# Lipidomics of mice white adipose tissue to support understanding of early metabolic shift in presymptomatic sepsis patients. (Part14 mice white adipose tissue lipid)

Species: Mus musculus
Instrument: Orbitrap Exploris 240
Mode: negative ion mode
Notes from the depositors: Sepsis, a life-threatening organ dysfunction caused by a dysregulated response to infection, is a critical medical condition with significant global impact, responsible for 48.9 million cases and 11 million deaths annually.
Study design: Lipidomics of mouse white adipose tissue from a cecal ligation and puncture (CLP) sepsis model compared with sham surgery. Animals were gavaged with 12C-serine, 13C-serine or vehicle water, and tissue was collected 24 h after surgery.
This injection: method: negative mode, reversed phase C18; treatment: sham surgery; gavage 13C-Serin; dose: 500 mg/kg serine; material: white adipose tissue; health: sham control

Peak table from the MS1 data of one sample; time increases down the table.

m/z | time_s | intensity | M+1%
1301.244 | 867 | 3.2e5 | 106
1267.228 | 867 | 2.5e5 | 64
795.531 | 867 | 1.9e5 | -
1266.231 | 867 | 1.9e5 | -
1188.251 | 867 | 9.3e5 | 103
850.631 | 867 | 6.1e5 | 54
650.608 | 867 | 5.7e5 | 50
861.705 | 867 | 5.0e5 | 67
1443.239 | 867 | 2.2e5 | -
1463.332 | 868 | 1.2e6 | 128
1099.272 | 868 | 5.1e5 | -
965.194 | 868 | 4.1e5 | -
1367.146 | 868 | 3.2e5 | -
968.194 | 868 | 2.0e5 | 71
984.739 | 868 | 1.9e5 | 56
297.047 | 868 | 1.5e6 | -
240.058 | 868 | 1.0e6 | 11
1474.207 | 868 | 9.8e5 | 137
387.097 | 868 | 8.8e5 | 24
241.056 | 868 | 7.7e5 | -
1101.272 | 868 | 6.3e5 | 71
1421.345 | 868 | 6.1e5 | 94
1100.273 | 868 | 5.7e5 | -
1459.201 | 868 | 5.6e5 | -
1494.262 | 868 | 5.3e5 | 106
1410.323 | 868 | 3.0e5 | 73
298.047 | 868 | 2.9e5 | -
1173.288 | 868 | 2.8e5 | 111
1396.574 | 868 | 2.8e5 | -
1396.122 | 868 | 2.7e5 | -
1027.248 | 868 | 2.4e5 | 70
877.215 | 868 | 2.2e5 | 73
1026.254 | 868 | 2.1e5 | -
299.044 | 868 | 2.1e5 | -
1395.574 | 868 | 2.0e5 | -
1025.253 | 868 | 2.0e5 | -
1408.323 | 868 | 1.9e5 | 107
1484.235 | 869 | 1.0e6 | 123
874.699 | 869 | 6.0e5 | 46
966.194 | 869 | 4.6e5 | -
1341.264 | 870 | 2.5e5 | 63
693.623 | 870 | 6.2e5 | -
1077.770 | 870 | 2.4e5 | 95
873.708 | 870 | 1.9e5 | -
763.604 | 871 | 4.2e5 | -
682.591 | 871 | 3.9e5 | -
1296.223 | 873 | 6.7e5 | -
1293.225 | 873 | 6.3e5 | -
221.842 | 873 | 2.8e5 | -
1361.208 | 874 | 3.9e5 | -
219.845 | 874 | 3.8e5 | -
205.840 | 874 | 3.6e5 | -
261.892 | 874 | 2.6e5 | -
1298.220 | 874 | 2.4e5 | -
215.868 | 874 | 2.0e5 | -
1362.210 | 874 | 5.4e5 | 111
207.837 | 874 | 3.7e5 | -
1285.193 | 874 | 2.5e5 | 77
684.606 | 875 | 2.3e5 | 49
694.635 | 876 | 8.4e5 | 54
848.674 | 876 | 2.2e5 | 60
1233.257 | 876 | 8.3e5 | 123
858.703 | 876 | 6.6e5 | 57
1332.172 | 876 | 5.7e5 | 89
1017.733 | 876 | 2.8e5 | 70
1330.173 | 876 | 2.8e5 | 127
1342.196 | 877 | 1.3e6 | 92
1352.230 | 877 | 1.0e6 | 71
1340.189 | 877 | 6.6e5 | 119
1331.306 | 877 | 6.5e5 | 109
1350.231 | 877 | 6.1e5 | 119
1360.261 | 877 | 2.4e5 | -
724.646 | 878 | 1.5e6 | 46
714.617 | 878 | 5.3e5 | 58
668.620 | 878 | 3.6e5 | 52
741.635 | 878 | 2.7e5 | 44
1301.244 | 878 | 2.6e5 | 122
1381.302 | 878 | 1.9e5 | -
1030.747 | 878 | 7.2e5 | 61
748.402 | 878 | 4.2e5 | 40
1382.299 | 878 | 2.9e5 | 105
792.633 | 878 | 2.3e5 | 50
1097.201 | 879 | 6.2e5 | 105
726.617 | 880 | 7.5e5 | 61
698.631 | 880 | 5.9e5 | 45
804.633 | 880 | 2.9e5 | 46
688.601 | 880 | 2.6e5 | 44
753.636 | 880 | 3.6e5 | 43
870.703 | 881 | 1.9e5 | 60
680.620 | 881 | 1.4e6 | 53
225.025 | 881 | 1.3e6 | -
297.047 | 881 | 1.3e6 | -
1294.225 | 881 | 9.4e5 | 99
1397.236 | 881 | 8.7e5 | 113
240.059 | 881 | 6.3e5 | 9
1297.222 | 881 | 5.3e5 | -
241.056 | 881 | 5.3e5 | -
387.097 | 881 | 3.9e5 | 24
298.047 | 881 | 2.6e5 | -
1482.343 | 881 | 2.5e5 | 141
670.591 | 881 | 2.4e5 | 63
951.233 | 881 | 2.1e5 | 80
700.601 | 882 | 8.1e5 | 49
1173.289 | 882 | 5.1e5 | 104
778.617 | 882 | 3.3e5 | 52
664.624 | 882 | 3.1e5 | 41
514.893 | 882 | 2.1e5 | -
1099.273 | 882 | 2.1e5 | 90
890.685 | 883 | 6.3e5 | 58
1019.748 | 883 | 2.1e5 | 78
743.139 | 885 | 6.2e5 | 69
916.700 | 885 | 1.2e6 | 59
984.688 | 885 | 2.6e5 | 65
1342.266 | 886 | 2.0e5 | -
784.403 | 888 | 3.7e5 | 42
713.575 | 888 | 3.6e5 | 50
794.432 | 889 | 2.6e5 | 53
215.868 | 889 | 2.0e5 | -
1173.290 | 889 | 2.0e5 | 113
1301.245 | 891 | 2.2e5 | 121
1187.251 | 891 | 1.5e6 | 108
1416.222 | 891 | 7.9e5 | 87
1097.201 | 891 | 6.2e5 | 104
1414.224 | 891 | 4.4e5 | 123
1406.193 | 891 | 3.8e5 | 86
1405.326 | 891 | 3.8e5 | 115
738.662 | 891 | 3.0e5 | 53
1424.251 | 891 | 2.8e5 | 132
724.646 | 891 | 2.3e5 | 49
906.478 | 891 | 2.0e5 | 72
1404.195 | 891 | 1.9e5 | 117
1086.129 | 892 | 3.0e5 | -
916.507 | 892 | 1.8e5 | 60
828.648 | 893 | 4.8e5 | 50
1440.193 | 893 | 2.3e5 | 113
712.648 | 893 | 2.2e5 | 51
239.060 | 894 | 1.4e6 | -
313.078 | 894 | 1.1e6 | 26
224.027 | 894 | 7.8e5 | 9
297.047 | 894 | 7.0e5 | -
225.025 | 894 | 5.7e5 | -
240.059 | 894 | 1.9e5 | -
1340.267 | 895 | 5.6e5 | -
684.606 | 896 | 7.0e5 | 45
711.625 | 896 | 4.8e5 | 40
762.622 | 896 | 2.0e5 | 45
1341.266 | 897 | 3.7e5 | -
1442.190 | 897 | 2.2e5 | -
1337.268 | 898 | 4.5e5 | 130
205.840 | 899 | 4.0e5 | -
207.837 | 899 | 4.0e5 | -
219.845 | 899 | 3.9e5 | -
215.868 | 899 | 2.1e5 | -
229.921 | 899 | 1.9e5 | -
1097.201 | 900 | 3.6e5 | 103
221.842 | 901 | 2.3e5 | -
696.651 | 905 | 4.1e5 | 54
224.027 | 905 | 3.6e5 | -
297.047 | 905 | 3.6e5 | -
225.025 | 905 | 2.8e5 | -
708.651 | 910 | 2.9e5 | 48
205.840 | 910 | 2.7e5 | -
215.868 | 912 | 1.9e5 | -
263.889 | 912 | 1.9e5 | -
1447.965 | 915 | 4.3e5 | 89
224.027 | 916 | 2.6e5 | -
297.047 | 916 | 1.9e5 | -
1371.933 | 921 | 2.0e5 | 83
722.666 | 923 | 2.4e5 | 52
1397.948 | 924 | 2.3e5 | 83
1423.965 | 926 | 3.7e5 | 83
223.028 | 927 | 1.2e6 | -
1449.980 | 929 | 4.8e5 | 87
223.028 | 936 | 7.8e5 | -
1373.948 | 937 | 2.8e5 | 83
1399.964 | 937 | 4.9e5 | 86
1425.980 | 939 | 6.7e5 | 86
1447.962 | 939 | 1.9e5 | 84
1451.996 | 941 | 7.1e5 | 89
1473.978 | 942 | 2.1e5 | 89
1401.980 | 952 | 7.7e5 | 82
1375.964 | 952 | 2.4e5 | 89
1423.962 | 952 | 2.3e5 | 88
1427.996 | 954 | 8.5e5 | 91
1449.978 | 954 | 2.5e5 | 88
1454.011 | 955 | 4.2e5 | 89
261.892 | 957 | 3.0e5 | -
502.138 | 966 | 2.5e5 | -
1403.995 | 967 | 1.2e6 | 92
1430.011 | 967 | 3.8e5 | 91
1425.978 | 967 | 3.7e5 | 89
205.840 | 1014 | 2.4e5 | -
207.837 | 1014 | 2.5e5 | -
263.889 | 1141 | 2.2e5 | -
333.938 | 1230 | 2.2e5 | -
442.894 | 1232 | 2.3e5 | -
265.951 | 1232 | 1.9e5 | -
238.932 | 1242 | 2.8e5 | -
374.906 | 1249 | 2.0e5 | -
231.932 | 1255 | 2.1e5 | -
